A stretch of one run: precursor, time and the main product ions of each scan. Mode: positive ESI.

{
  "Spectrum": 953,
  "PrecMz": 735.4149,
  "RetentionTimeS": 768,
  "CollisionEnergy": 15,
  "data": [[190.912, 45], [310.914, 55], [393.885, 51], [446.888, 49], [450.927, 47], [498.697, 44], [637.946, 51], [660.888, 84], [704.071, 100], [735.409, 62]]
}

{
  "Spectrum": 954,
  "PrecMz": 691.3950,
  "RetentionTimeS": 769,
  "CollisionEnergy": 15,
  "data": [[135.006, 27], [164.932, 14], [463.917, 20], [549.792, 15], [600.150, 15], [647.516, 13], [656.856, 35], [664.704, 24], [665.024, 13], [691.393, 100]]
}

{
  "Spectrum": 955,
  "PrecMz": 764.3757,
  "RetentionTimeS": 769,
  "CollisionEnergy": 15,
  "data": [[122.923, 10], [242.929, 13], [637.289, 13], [683.434, 17], [690.160, 12], [714.391, 10], [714.912, 22], [720.344, 15], [727.941, 10], [764.374, 100]]
}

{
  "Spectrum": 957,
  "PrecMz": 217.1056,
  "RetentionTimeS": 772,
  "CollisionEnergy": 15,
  "data": [[117.056, 57], [131.075, 35], [132.080, 77], [143.076, 75], [148.076, 35], [160.085, 100], [162.102, 59], [176.129, 37], [188.106, 32], [203.141, 34]]
}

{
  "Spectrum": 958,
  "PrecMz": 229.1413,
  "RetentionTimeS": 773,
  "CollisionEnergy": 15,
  "data": [[106.051, 46], [119.062, 100], [128.063, 36], [132.081, 78], [171.119, 41], [174.133, 47], [181.047, 51], [201.051, 47], [213.117, 46], [229.143, 85]]
}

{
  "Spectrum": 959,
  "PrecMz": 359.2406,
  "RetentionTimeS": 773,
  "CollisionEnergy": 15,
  "data": [[119.086, 12], [133.056, 7], [186.919, 5], [190.136, 13], [226.955, 8], [261.136, 9], [268.302, 6], [284.808, 8], [302.357, 5], [359.241, 100]]
}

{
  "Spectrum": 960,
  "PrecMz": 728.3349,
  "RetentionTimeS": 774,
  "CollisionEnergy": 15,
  "data": [[212.840, 21], [219.104, 29], [362.923, 19], [390.834, 25], [679.375, 25], [683.409, 53], [683.907, 25], [691.391, 26], [705.409, 23], [728.336, 100]]
}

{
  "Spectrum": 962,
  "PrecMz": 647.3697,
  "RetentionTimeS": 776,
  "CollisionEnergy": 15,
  "data": [[139.916, 27], [207.165, 42], [226.988, 27], [244.960, 24], [290.159, 27], [451.158, 49], [566.265, 31], [586.846, 26], [616.353, 30], [647.361, 100]]
}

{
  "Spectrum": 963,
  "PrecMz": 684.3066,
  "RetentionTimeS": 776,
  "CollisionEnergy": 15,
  "data": [[122.923, 37], [405.190, 27], [487.949, 39], [522.762, 29], [639.379, 100], [640.652, 38], [653.058, 80], [654.379, 37], [656.999, 32], [684.316, 54]]
}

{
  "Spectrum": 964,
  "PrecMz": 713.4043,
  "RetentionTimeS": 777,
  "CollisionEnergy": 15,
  "data": [[101.866, 35], [122.923, 100], [124.923, 42], [174.934, 50], [190.906, 30], [273.001, 29], [379.903, 32], [408.361, 38], [467.067, 32], [509.970, 36]]
}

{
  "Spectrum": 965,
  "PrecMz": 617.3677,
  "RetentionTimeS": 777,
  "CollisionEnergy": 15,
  "data": [[123.943, 88], [124.925, 63], [163.149, 34], [194.946, 33], [258.899, 32], [283.034, 29], [506.210, 49], [511.251, 56], [586.675, 75], [617.373, 100]]
}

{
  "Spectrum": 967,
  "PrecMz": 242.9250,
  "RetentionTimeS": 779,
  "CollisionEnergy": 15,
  "data": [[123.107, 57], [132.098, 100], [134.071, 48], [160.101, 74], [163.085, 52], [165.075, 53], [172.086, 50], [173.089, 48], [229.169, 57], [240.000, 55]]
}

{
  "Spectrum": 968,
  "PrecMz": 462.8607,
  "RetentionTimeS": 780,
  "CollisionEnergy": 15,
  "data": [[122.924, 100], [175.188, 27], [216.840, 23], [229.110, 45], [238.917, 19], [262.050, 22], [262.975, 20], [289.287, 20], [320.918, 30], [417.816, 35]]
}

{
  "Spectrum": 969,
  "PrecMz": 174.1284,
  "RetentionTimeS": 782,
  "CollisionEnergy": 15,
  "data": [[107.049, 51], [132.077, 81], [136.087, 100], [146.073, 70], [158.068, 62], [158.086, 53], [159.057, 62], [161.103, 64], [162.064, 83], [174.129, 68]]
}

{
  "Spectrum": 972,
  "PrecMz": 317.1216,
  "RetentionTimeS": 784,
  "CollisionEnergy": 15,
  "data": [[112.897, 34], [131.062, 46], [136.086, 100], [167.052, 59], [175.090, 29], [187.071, 62], [216.149, 29], [245.096, 54], [269.115, 36], [313.785, 34]]
}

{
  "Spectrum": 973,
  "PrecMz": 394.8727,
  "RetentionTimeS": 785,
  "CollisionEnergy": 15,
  "data": [[131.077, 92], [162.978, 90], [184.223, 87], [197.099, 74], [242.033, 85], [244.792, 67], [246.999, 72], [262.877, 100], [357.906, 90], [367.998, 59]]
}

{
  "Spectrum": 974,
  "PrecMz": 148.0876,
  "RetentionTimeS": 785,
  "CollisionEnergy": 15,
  "data": [[105.046, 82], [110.083, 49], [113.918, 41], [123.082, 50], [132.054, 26], [132.079, 100], [134.099, 24], [148.086, 62]]
}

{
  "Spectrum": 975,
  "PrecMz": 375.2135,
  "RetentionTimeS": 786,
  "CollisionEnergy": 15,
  "data": [[106.951, 48], [174.940, 48], [195.979, 100], [196.990, 61], [243.044, 84], [255.196, 52], [315.141, 68], [357.109, 61]]
}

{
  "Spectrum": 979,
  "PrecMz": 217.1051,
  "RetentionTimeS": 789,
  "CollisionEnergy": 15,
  "data": [[108.055, 93], [115.053, 41], [118.053, 68], [145.077, 75], [146.071, 100], [149.185, 45], [150.035, 43], [173.108, 43], [175.099, 43], [204.147, 64]]
}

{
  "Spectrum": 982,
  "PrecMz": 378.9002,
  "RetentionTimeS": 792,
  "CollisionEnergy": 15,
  "data": [[161.131, 73], [240.875, 100], [253.880, 85], [279.152, 75], [300.162, 92], [306.295, 85], [358.964, 75], [359.669, 98], [363.861, 90], [374.031, 70]]
}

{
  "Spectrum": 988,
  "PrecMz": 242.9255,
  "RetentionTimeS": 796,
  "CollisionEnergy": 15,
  "data": [[104.050, 30], [107.061, 16], [124.086, 100], [124.121, 17], [141.043, 12], [146.087, 14], [152.929, 12], [173.083, 15], [174.046, 18], [186.044, 12]]
}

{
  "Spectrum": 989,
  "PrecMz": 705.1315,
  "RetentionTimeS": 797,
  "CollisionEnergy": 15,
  "data": [[104.009, 5], [122.925, 6], [226.955, 5], [378.899, 5], [485.176, 6], [521.323, 4], [584.942, 5], [666.855, 6], [683.681, 9], [705.126, 100]]
}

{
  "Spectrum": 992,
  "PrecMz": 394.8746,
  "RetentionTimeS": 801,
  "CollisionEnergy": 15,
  "data": [[122.928, 57], [124.088, 100], [136.085, 58], [190.127, 58], [211.971, 58], [271.166, 56], [294.156, 60], [305.107, 71], [351.184, 53], [377.190, 58]]
}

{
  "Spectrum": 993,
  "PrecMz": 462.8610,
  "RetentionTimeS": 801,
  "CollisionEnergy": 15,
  "data": [[106.949, 62], [122.924, 100], [122.927, 47], [133.089, 39], [174.938, 43], [191.031, 28], [201.863, 29], [214.118, 41], [251.047, 29], [305.356, 43]]
}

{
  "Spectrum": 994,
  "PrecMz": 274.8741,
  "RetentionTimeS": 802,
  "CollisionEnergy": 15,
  "data": [[135.084, 16], [146.071, 16], [152.086, 27], [158.096, 26], [171.036, 24], [173.052, 24], [201.047, 100], [218.105, 21], [232.087, 16], [256.136, 16]]
}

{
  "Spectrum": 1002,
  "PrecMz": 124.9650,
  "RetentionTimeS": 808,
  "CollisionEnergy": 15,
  "data": [[100.113, 58], [111.053, 100], [113.028, 46], [121.001, 59]]
}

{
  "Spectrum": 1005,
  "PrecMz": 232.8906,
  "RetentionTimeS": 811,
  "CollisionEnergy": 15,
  "data": [[113.941, 57], [132.904, 87], [134.905, 67], [140.918, 100], [150.947, 81], [151.963, 55], [158.934, 45], [173.088, 45], [174.128, 62], [223.828, 60]]
}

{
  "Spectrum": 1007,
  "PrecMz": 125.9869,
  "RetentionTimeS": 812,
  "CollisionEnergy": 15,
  "data": [[105.345, 79], [111.569, 100]]
}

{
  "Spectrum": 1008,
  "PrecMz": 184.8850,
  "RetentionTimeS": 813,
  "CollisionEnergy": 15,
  "data": [[101.950, 100], [102.016, 58], [102.952, 55], [102.957, 67], [107.984, 84], [109.972, 94], [112.956, 61], [141.979, 57], [143.919, 84], [157.926, 65]]
}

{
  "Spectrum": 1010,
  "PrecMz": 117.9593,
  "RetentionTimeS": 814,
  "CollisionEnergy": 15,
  "data": [[118.089, 100]]
}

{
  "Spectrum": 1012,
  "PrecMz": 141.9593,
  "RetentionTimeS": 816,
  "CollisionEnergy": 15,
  "data": [[100.957, 100], [102.955, 48], [125.870, 61], [131.089, 71]]
}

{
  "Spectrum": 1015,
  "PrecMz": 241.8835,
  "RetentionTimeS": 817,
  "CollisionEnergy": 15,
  "data": [[110.141, 31], [113.943, 35], [113.964, 32], [129.907, 40], [141.872, 100], [179.050, 44], [199.871, 39], [204.836, 36], [229.179, 40], [235.865, 50]]
}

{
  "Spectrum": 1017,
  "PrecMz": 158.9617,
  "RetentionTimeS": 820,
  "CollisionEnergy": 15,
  "data": [[116.582, 81], [117.934, 84], [129.073, 74], [153.513, 100]]
}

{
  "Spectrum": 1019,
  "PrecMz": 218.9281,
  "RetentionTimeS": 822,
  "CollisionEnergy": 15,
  "data": [[118.922, 100], [122.006, 29], [128.064, 29], [135.010, 25], [136.931, 82], [138.965, 41], [142.924, 40], [143.072, 27], [160.920, 35], [188.243, 32]]
}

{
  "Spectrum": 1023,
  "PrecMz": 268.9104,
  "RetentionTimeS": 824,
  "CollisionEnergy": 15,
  "data": [[112.903, 69], [128.876, 93], [132.903, 100], [132.906, 85], [149.920, 93], [155.854, 91], [156.888, 91], [180.920, 93], [184.864, 73], [210.883, 87]]
}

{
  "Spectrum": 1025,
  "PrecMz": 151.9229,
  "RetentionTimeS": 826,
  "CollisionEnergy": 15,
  "data": [[113.965, 100]]
}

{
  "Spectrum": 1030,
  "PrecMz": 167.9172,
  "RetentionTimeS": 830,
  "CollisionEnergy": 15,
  "data": [[109.078, 80], [112.955, 100], [114.993, 53], [122.972, 67], [126.947, 55], [130.959, 42], [130.968, 27], [160.883, 23]]
}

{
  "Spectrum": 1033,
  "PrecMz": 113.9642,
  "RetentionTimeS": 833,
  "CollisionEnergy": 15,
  "data": [[105.754, 100]]
}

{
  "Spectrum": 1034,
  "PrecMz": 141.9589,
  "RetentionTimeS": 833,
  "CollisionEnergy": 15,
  "data": [[100.933, 100], [102.953, 52]]
}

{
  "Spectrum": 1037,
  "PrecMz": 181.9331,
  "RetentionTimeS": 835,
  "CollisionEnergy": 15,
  "data": [[100.933, 100], [100.957, 50], [101.956, 68], [150.911, 39]]
}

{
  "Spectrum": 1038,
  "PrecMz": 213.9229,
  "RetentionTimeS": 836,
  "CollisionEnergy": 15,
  "data": [[100.930, 27], [102.941, 47], [113.964, 100], [132.903, 80], [134.943, 27], [138.940, 26], [168.925, 21], [188.072, 43], [194.908, 24], [207.828, 78]]
}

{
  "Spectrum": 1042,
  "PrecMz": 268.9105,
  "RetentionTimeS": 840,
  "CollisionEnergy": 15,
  "data": [[128.873, 35], [130.913, 42], [132.905, 100], [137.051, 35], [148.922, 34], [166.933, 40], [174.901, 42], [192.917, 44], [194.909, 47], [210.876, 43]]
}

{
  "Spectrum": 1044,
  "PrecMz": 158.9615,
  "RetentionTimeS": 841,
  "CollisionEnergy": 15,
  "data": [[103.007, 100], [107.050, 56]]
}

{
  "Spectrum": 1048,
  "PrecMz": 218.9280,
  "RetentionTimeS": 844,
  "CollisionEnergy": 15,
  "data": [[118.922, 63], [132.903, 56], [136.934, 100], [138.017, 31], [167.915, 42], [168.924, 42], [180.050, 24], [202.077, 31], [210.245, 42], [217.107, 32]]
}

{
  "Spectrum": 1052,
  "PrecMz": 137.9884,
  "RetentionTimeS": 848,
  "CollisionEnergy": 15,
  "data": [[100.961, 49], [103.443, 37], [104.057, 100], [115.929, 37]]
}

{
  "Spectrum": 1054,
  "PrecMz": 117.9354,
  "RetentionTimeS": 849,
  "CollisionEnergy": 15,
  "data": [[118.089, 100]]
}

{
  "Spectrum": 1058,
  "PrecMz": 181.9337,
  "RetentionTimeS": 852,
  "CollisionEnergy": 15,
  "data": [[100.968, 36], [107.454, 27], [112.945, 27], [125.571, 100], [126.946, 52]]
}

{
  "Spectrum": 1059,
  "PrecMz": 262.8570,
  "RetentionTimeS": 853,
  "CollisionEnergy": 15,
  "data": [[115.968, 17], [132.903, 52], [132.922, 24], [133.913, 87], [134.915, 16], [150.916, 24], [151.923, 100], [156.888, 18], [178.907, 15], [202.868, 19]]
}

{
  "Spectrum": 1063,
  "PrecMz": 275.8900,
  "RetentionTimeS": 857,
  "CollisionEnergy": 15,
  "data": [[128.873, 34], [132.905, 55], [133.910, 45], [133.913, 36], [149.907, 100], [151.924, 38], [167.919, 34], [172.868, 31], [195.911, 36], [201.044, 64]]
}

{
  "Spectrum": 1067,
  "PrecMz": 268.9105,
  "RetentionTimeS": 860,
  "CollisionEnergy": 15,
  "data": [[132.905, 100], [141.072, 36], [150.916, 45], [185.884, 32], [187.182, 54], [192.870, 40], [200.854, 36], [200.931, 38], [208.863, 32], [229.064, 32]]
}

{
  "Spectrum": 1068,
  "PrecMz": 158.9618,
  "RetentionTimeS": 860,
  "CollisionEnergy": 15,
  "data": [[113.964, 50], [138.831, 100], [143.015, 36], [150.917, 52]]
}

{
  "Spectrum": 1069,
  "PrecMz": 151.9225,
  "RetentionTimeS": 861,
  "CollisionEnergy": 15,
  "data": [[113.965, 42], [114.965, 100], [120.030, 37]]
}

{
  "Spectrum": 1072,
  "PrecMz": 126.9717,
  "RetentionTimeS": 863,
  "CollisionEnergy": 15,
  "data": [[103.054, 100]]
}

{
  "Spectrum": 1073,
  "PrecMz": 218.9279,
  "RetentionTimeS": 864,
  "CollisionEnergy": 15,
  "data": [[105.132, 42], [109.047, 45], [115.055, 66], [118.922, 64], [129.070, 43], [136.931, 42], [143.077, 100], [144.905, 38], [189.198, 46], [205.839, 57]]
}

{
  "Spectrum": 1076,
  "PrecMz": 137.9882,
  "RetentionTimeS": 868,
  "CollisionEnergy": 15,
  "data": [[105.253, 82], [121.656, 100], [128.218, 62]]
}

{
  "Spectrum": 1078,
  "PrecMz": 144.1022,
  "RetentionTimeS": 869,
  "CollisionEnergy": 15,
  "data": [[144.081, 93], [144.106, 100], [144.377, 74]]
}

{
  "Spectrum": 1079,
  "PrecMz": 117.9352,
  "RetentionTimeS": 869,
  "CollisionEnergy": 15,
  "data": [[118.086, 100]]
}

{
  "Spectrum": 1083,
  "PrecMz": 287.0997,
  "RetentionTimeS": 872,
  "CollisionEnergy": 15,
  "data": [[103.944, 22], [136.931, 14], [192.870, 17], [209.875, 100], [210.879, 33], [211.863, 21], [227.881, 28], [227.887, 21], [229.875, 34], [245.894, 18]]
}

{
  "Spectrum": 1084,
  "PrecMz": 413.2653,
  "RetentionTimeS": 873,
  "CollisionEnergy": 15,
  "data": [[189.015, 71], [239.848, 48], [247.840, 55], [249.830, 76], [267.848, 89], [335.907, 47], [339.830, 50], [355.771, 82], [399.416, 82], [413.267, 100]]
}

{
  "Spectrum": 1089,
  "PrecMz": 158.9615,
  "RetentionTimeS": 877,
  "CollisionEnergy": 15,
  "data": [[143.074, 100], [151.965, 58], [157.090, 88]]
}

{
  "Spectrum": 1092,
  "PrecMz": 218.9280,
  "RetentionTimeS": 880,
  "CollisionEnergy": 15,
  "data": [[116.953, 35], [118.919, 100], [128.063, 42], [133.917, 75], [136.930, 73], [148.936, 35], [161.133, 63], [178.910, 52]]
}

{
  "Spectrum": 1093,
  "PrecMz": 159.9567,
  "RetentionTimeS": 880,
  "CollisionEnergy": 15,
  "data": [[101.967, 100]]
}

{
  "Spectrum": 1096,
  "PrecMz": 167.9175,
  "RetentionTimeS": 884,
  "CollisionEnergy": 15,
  "data": [[112.956, 81], [145.136, 100]]
}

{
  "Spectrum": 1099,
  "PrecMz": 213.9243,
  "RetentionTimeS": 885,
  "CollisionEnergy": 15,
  "data": [[101.940, 76], [111.982, 76], [113.969, 55], [131.911, 64], [141.866, 100], [150.142, 59], [161.084, 51], [175.919, 100]]
}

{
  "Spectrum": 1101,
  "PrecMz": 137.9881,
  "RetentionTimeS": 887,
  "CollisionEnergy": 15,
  "data": [[110.536, 100]]
}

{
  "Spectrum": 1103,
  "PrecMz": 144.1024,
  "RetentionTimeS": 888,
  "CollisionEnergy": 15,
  "data": [[144.102, 100]]
}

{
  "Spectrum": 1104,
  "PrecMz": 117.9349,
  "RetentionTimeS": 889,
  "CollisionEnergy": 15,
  "data": [[118.086, 100]]
}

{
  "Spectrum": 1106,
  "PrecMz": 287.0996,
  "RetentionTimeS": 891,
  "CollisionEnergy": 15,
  "data": [[157.897, 10], [180.923, 12], [192.868, 15], [209.874, 100], [210.871, 10], [210.877, 19], [211.870, 10], [227.883, 27], [229.870, 26], [229.881, 16]]
}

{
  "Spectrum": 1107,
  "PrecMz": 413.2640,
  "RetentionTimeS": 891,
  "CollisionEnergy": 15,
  "data": [[162.975, 54], [185.895, 83], [252.920, 56], [263.822, 88], [280.850, 73], [293.827, 100], [301.144, 95], [332.816, 61], [341.033, 80], [380.797, 61]]
}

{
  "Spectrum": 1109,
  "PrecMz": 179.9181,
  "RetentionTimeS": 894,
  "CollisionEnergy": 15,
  "data": [[100.898, 100], [100.958, 64], [105.034, 50], [137.021, 67], [164.046, 50]]
}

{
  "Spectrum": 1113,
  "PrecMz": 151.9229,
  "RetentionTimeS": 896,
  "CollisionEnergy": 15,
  "data": [[113.967, 100]]
}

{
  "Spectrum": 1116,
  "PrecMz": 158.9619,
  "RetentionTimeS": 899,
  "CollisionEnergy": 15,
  "data": [[104.918, 45], [107.086, 91], [141.528, 100]]
}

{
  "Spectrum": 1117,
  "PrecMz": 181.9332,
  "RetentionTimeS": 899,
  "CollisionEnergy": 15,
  "data": [[124.051, 100], [126.092, 56], [128.996, 56], [132.894, 61]]
}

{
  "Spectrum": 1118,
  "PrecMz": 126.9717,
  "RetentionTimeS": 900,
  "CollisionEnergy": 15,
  "data": [[126.052, 100]]
}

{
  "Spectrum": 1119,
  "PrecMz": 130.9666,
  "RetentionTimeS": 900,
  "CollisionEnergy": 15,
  "data": [[114.608, 73], [115.964, 100]]
}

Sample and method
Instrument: Waters SYNAPT G2-S
